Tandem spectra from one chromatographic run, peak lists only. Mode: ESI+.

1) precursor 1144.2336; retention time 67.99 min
abundant (>40%) at m/z 592.861 1126.382.
less abundant (10-40%) at m/z 552.904 892.646 923.556 972.332 1012.401 1084.244 1087.074 1112.993.

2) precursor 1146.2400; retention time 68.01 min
abundant (>40%) at m/z 594.773.
less abundant (10-40%) at m/z 552.703 1128.171.
low abundance (<10%) at m/z 593.694 605.748 608.702 760.056 1086.118 1114.100 1129.178.

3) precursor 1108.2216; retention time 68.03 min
abundant (>40%) at m/z 553.611 554.614 555.618.
less abundant (10-40%) at m/z 296.331 297.334 298.337 552.607 556.619.
low abundance (<10%) at m/z 535.600 536.605.

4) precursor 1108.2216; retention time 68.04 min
abundant (>40%) at m/z 553.783 554.747 555.728.
less abundant (10-40%) at m/z 552.780 556.724.

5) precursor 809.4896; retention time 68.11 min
abundant (>40%) at m/z 184.073.
less abundant (10-40%) at m/z 146.982 185.077 626.584.
low abundance (<10%) at m/z 95.086 97.101 109.101 340.003 604.536 750.589.

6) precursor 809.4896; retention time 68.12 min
abundant (>40%) at m/z 417.487 435.493 750.800.
less abundant (10-40%) at m/z 184.056 339.983 626.748 749.660 791.186 791.917 792.612.

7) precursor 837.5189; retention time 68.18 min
abundant (>40%) at m/z 463.538 778.786.
less abundant (10-40%) at m/z 340.044 820.536.
low abundance (<10%) at m/z 462.381 464.192 654.821 777.764 819.414.

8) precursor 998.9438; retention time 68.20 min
abundant (>40%) at m/z 184.073.
less abundant (10-40%) at m/z 746.508 747.508 980.955.
low abundance (<10%) at m/z 328.929 406.713 529.155 711.562 745.496 899.242.

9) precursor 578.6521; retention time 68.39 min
abundant (>40%) at m/z 294.315 324.363 560.613.
less abundant (10-40%) at m/z 95.086 109.101 268.300 296.331 312.326 322.347.

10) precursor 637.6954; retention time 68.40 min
abundant (>40%) at m/z 259.205 591.623 619.652.
less abundant (10-40%) at m/z 109.101 300.327 301.328 324.362 352.392 581.242 618.696.

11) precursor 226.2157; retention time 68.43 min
abundant (>40%) at m/z 86.121 166.154 167.176.
less abundant (10-40%) at m/z 141.175 208.181 209.172.
low abundance (<10%) at m/z 155.115 168.195 169.179 180.201.

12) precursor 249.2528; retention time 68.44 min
abundant (>40%) at m/z 132.138.
less abundant (10-40%) at m/z 118.123.

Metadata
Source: Homo sapiens
MS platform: LTQ Orbitrap Velos
Method: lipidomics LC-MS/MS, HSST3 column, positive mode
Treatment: mock infection (control)
Material: primary lung fibroblasts
Time: 48 h
Title: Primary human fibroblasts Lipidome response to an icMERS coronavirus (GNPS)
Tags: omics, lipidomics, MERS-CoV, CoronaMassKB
